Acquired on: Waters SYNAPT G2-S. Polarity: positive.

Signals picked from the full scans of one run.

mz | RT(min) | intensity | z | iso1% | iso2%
1171.302 | 21.20 | 4.4e2 | - | - | -
1058.275 | 21.20 | 6.4e2 | - | - | -
230.243 | 21.20 | 4.5e2 | - | - | -
1098.306 | 21.21 | 7.1e2 | - | - | -
605.050 | 21.21 | 6.3e2 | 1 | 35 | -
521.972 | 21.21 | 4.8e2 | - | - | -
711.051 | 21.21 | 3.9e2 | - | - | -
948.252 | 21.21 | 7.8e2 | - | - | -
429.078 | 21.21 | 3.8e2 | - | - | -
161.042 | 21.22 | 7.1e2 | - | - | -
836.227 | 21.22 | 5.5e2 | - | - | -
715.051 | 21.23 | 5.4e2 | - | - | -
985.258 | 21.23 | 3.7e2 | - | - | -
609.042 | 21.27 | 3.7e2 | - | - | -
1131.291 | 21.28 | 8.4e2 | - | - | -
495.055 | 21.28 | 4.0e2 | - | - | -
713.050 | 21.29 | 5.6e2 | 1 | 31 | -
1194.065 | 21.29 | 4.7e2 | - | - | -
388.385 | 21.30 | 3.6e2 | - | - | -
442.050 | 21.30 | 6.8e2 | - | - | -
799.240 | 21.30 | 5.9e2 | - | - | -
1132.302 | 21.30 | 5.5e2 | - | - | -
92.999 | 21.30 | 4.2e2 | - | - | -
554.046 | 21.30 | 4.0e2 | - | - | -
523.968 | 21.30 | 3.8e2 | - | - | -
1059.271 | 21.30 | 3.7e2 | - | - | -
161.042 | 21.39 | 6.5e2 | - | - | -
763.202 | 21.39 | 4.7e2 | - | - | -
1058.275 | 21.40 | 4.5e2 | - | - | -
751.211 | 21.40 | 4.4e2 | - | - | -
1194.057 | 21.41 | 3.6e2 | - | - | -
113.003 | 21.43 | 3.9e2 | - | - | -
951.268 | 21.43 | 6.5e2 | - | - | -
984.256 | 21.43 | 6.2e2 | - | - | -
910.244 | 21.43 | 6.2e2 | - | - | -
1132.294 | 21.43 | 5.2e2 | - | - | -
281.045 | 21.44 | 5.0e2 | - | - | -
442.169 | 21.44 | 4.5e2 | - | - | -
539.151 | 21.44 | 4.2e2 | - | - | -
1058.255 | 21.44 | 4.0e2 | - | - | -
119.014 | 21.44 | 3.9e2 | - | - | -
836.219 | 21.44 | 8.6e2 | - | - | -
355.062 | 21.44 | 5.3e2 | - | - | -
607.047 | 21.45 | 6.2e2 | - | - | -
1131.289 | 21.45 | 9.1e2 | - | - | -
1095.306 | 21.46 | 8.5e2 | - | - | -
1025.277 | 21.46 | 7.3e2 | - | - | -
237.019 | 21.47 | 4.9e2 | - | - | -
751.219 | 21.47 | 4.7e2 | 1 | 61 | -
1198.058 | 21.47 | 4.0e2 | - | - | -
519.127 | 21.47 | 3.9e2 | - | - | -
503.037 | 21.47 | 6.2e2 | - | - | -
1132.285 | 21.47 | 5.9e2 | - | - | -
326.371 | 21.47 | 4.1e2 | - | - | -
710.190 | 21.48 | 4.7e2 | - | - | -
952.264 | 21.48 | 3.9e2 | - | - | -
1129.275 | 21.49 | 4.5e2 | - | - | -
519.978 | 21.52 | 3.7e2 | - | - | -
711.053 | 21.57 | 3.8e2 | - | - | -
1173.313 | 21.61 | 3.8e2 | - | - | -
951.243 | 21.61 | 3.7e2 | - | - | -
450.038 | 21.61 | 3.8e2 | - | - | -
249.073 | 21.62 | 6.3e2 | - | - | -
415.028 | 21.62 | 4.6e2 | - | - | -
252.032 | 21.62 | 4.0e2 | - | - | -
336.092 | 21.63 | 8.4e2 | - | - | -
605.046 | 21.63 | 5.4e2 | - | - | -
614.174 | 21.63 | 5.3e2 | - | - | -
1196.061 | 21.64 | 6.3e2 | - | - | -
362.362 | 21.64 | 4.9e2 | - | - | -
551.620 | 21.65 | 4.5e2 | - | - | -
391.045 | 21.65 | 5.7e2 | - | - | -
1194.060 | 21.65 | 4.3e2 | - | - | -
836.229 | 21.67 | 4.5e2 | - | - | -
605.050 | 21.68 | 6.5e2 | - | - | -
951.271 | 21.68 | 5.5e2 | - | - | -
688.194 | 21.69 | 7.2e2 | - | - | -
1058.271 | 21.72 | 6.7e2 | - | - | -
713.049 | 21.72 | 4.5e2 | - | - | -
1133.287 | 21.74 | 4.1e2 | - | - | -
910.237 | 21.74 | 7.0e2 | - | - | -
450.038 | 21.80 | 4.2e2 | - | - | -
258.273 | 21.82 | 5.5e2 | - | - | -
715.047 | 21.82 | 5.1e2 | - | - | -
487.490 | 21.82 | 4.2e2 | - | - | -
554.043 | 21.82 | 4.4e2 | - | - | -
285.327 | 21.82 | 4.1e2 | - | - | -
340.043 | 21.82 | 3.9e2 | - | - | -
1132.294 | 21.84 | 5.8e2 | - | - | -
1059.273 | 21.84 | 4.8e2 | - | - | -
607.049 | 21.84 | 4.8e2 | - | - | -
799.240 | 21.85 | 4.2e2 | - | - | -
609.044 | 21.85 | 3.9e2 | - | - | -
517.983 | 21.85 | 4.4e2 | - | - | -
1172.326 | 21.85 | 4.3e2 | - | - | -
503.040 | 21.89 | 7.4e2 | - | - | -
539.154 | 21.89 | 5.2e2 | - | - | -
129.034 | 21.90 | 6.5e2 | - | - | -
1129.275 | 21.90 | 5.3e2 | - | - | -
1025.268 | 21.90 | 4.5e2 | - | - | -
615.167 | 21.90 | 4.3e2 | - | - | -
1194.066 | 21.90 | 4.7e2 | - | - | -
660.049 | 21.90 | 3.7e2 | - | - | -
658.054 | 21.91 | 3.8e2 | - | - | -
911.237 | 21.91 | 3.7e2 | - | - | -
951.263 | 21.92 | 9.1e2 | - | - | -
338.043 | 21.92 | 6.8e2 | - | - | -
326.371 | 21.94 | 5.0e2 | - | - | -
1192.064 | 21.94 | 4.7e2 | - | - | -
837.218 | 21.97 | 3.8e2 | - | - | -
983.265 | 21.98 | 7.7e2 | 1 | 96 | -
762.193 | 21.98 | 5.6e2 | - | - | -
1129.309 | 21.98 | 3.6e2 | - | - | -
713.051 | 21.99 | 4.9e2 | - | - | -
538.156 | 21.99 | 8.1e2 | - | - | -
1099.297 | 21.99 | 5.9e2 | - | - | -
442.055 | 21.99 | 4.4e2 | - | - | -
1196.065 | 21.99 | 3.9e2 | - | - | -
836.210 | 22.00 | 4.0e2 | - | - | -
762.212 | 22.01 | 3.8e2 | - | - | -
552.050 | 22.02 | 4.2e2 | - | - | -
1058.274 | 22.04 | 6.5e2 | - | - | -
355.063 | 22.07 | 6.4e2 | 1 | 34 | -
1172.328 | 22.07 | 6.3e2 | - | - | -
466.973 | 22.07 | 4.6e2 | - | - | -
519.128 | 22.07 | 3.8e2 | - | - | -
212.090 | 22.08 | 3.9e2 | - | - | -
71.048 | 22.08 | 3.9e2 | - | - | -
801.221 | 22.09 | 5.8e2 | - | - | -
539.149 | 22.11 | 3.8e2 | - | - | -
1198.056 | 22.11 | 3.6e2 | - | - | -
877.245 | 22.13 | 6.8e2 | - | - | -
1192.072 | 22.13 | 4.0e2 | - | - | -
800.220 | 22.13 | 4.0e2 | - | - | -
609.042 | 22.13 | 4.4e2 | - | - | -
710.195 | 22.13 | 4.0e2 | - | - | -
253.028 | 22.13 | 4.0e2 | - | - | -
1096.316 | 22.15 | 4.4e2 | - | - | -
763.206 | 22.17 | 4.2e2 | - | - | -
711.052 | 22.17 | 4.1e2 | - | - | -
340.039 | 22.17 | 5.0e2 | - | - | -
952.263 | 22.17 | 4.9e2 | - | - | -
751.215 | 22.17 | 4.9e2 | - | - | -
614.168 | 22.19 | 9.0e2 | - | - | -
951.268 | 22.19 | 5.6e2 | - | - | -
1173.306 | 22.20 | 5.5e2 | - | - | -
802.228 | 22.20 | 4.9e2 | - | - | -
911.247 | 22.20 | 3.6e2 | - | - | -
1132.294 | 22.20 | 5.4e2 | - | - | -
539.155 | 22.20 | 4.4e2 | - | - | -
1192.073 | 22.21 | 5.1e2 | - | - | -
1129.277 | 22.24 | 5.6e2 | - | - | -
517.979 | 22.24 | 4.6e2 | - | - | -
1059.272 | 22.24 | 4.0e2 | - | - | -
1172.316 | 22.25 | 7.0e2 | - | - | -
393.042 | 22.25 | 4.6e2 | - | - | -
362.363 | 22.25 | 4.3e2 | - | - | -
1096.281 | 22.28 | 5.2e2 | - | - | -
191.072 | 22.28 | 4.2e2 | - | - | -
554.045 | 22.28 | 3.9e2 | - | - | -
349.107 | 22.30 | 5.2e2 | - | - | -
605.049 | 22.30 | 4.9e2 | - | - | -
689.183 | 22.31 | 4.6e2 | - | - | -
984.240 | 22.31 | 4.4e2 | - | - | -
539.148 | 22.31 | 4.0e2 | - | - | -
802.236 | 22.32 | 4.3e2 | - | - | -
1169.324 | 22.33 | 7.5e2 | - | - | -
762.192 | 22.33 | 7.3e2 | - | - | -
876.255 | 22.33 | 8.2e2 | 1 | 29 | -
877.239 | 22.33 | 5.5e2 | - | - | -
391.045 | 22.35 | 5.6e2 | - | - | -
1096.313 | 22.35 | 8.2e2 | - | - | -
1058.276 | 22.35 | 5.7e2 | - | - | -
1173.315 | 22.35 | 4.9e2 | 1 | 51 | -
1172.326 | 22.35 | 4.9e2 | - | - | -
985.246 | 22.35 | 4.4e2 | 1 | 62 | -
1196.065 | 22.35 | 4.4e2 | - | - | -
836.223 | 22.36 | 6.4e2 | 1 | 54 | -
442.170 | 22.36 | 3.9e2 | - | - | -
1026.278 | 22.36 | 3.7e2 | - | - | -
521.971 | 22.38 | 7.5e2 | - | - | -
1057.264 | 22.38 | 6.4e2 | - | - | -
836.212 | 22.38 | 6.1e2 | - | - | -
487.496 | 22.39 | 8.4e2 | - | - | -
984.253 | 22.41 | 6.3e2 | 1 | 42 | -
1059.277 | 22.42 | 4.2e2 | - | - | -
910.236 | 22.44 | 6.4e2 | - | - | -
984.247 | 22.45 | 6.2e2 | - | - | -
802.227 | 22.45 | 4.9e2 | - | - | -
1190.066 | 22.45 | 3.8e2 | - | - | -
877.246 | 22.47 | 6.1e2 | 1 | 40 | -
115.019 | 22.47 | 5.8e2 | - | - | -
1097.307 | 22.47 | 9.1e2 | - | - | -
951.253 | 22.47 | 3.9e2 | - | - | -
1194.054 | 22.51 | 4.8e2 | - | - | -
710.186 | 22.51 | 4.6e2 | - | - | -
1198.059 | 22.51 | 4.2e2 | - | - | -
237.051 | 22.52 | 4.9e2 | - | - | -
614.174 | 22.54 | 5.6e2 | - | - | -
161.042 | 22.54 | 5.4e2 | - | - | -
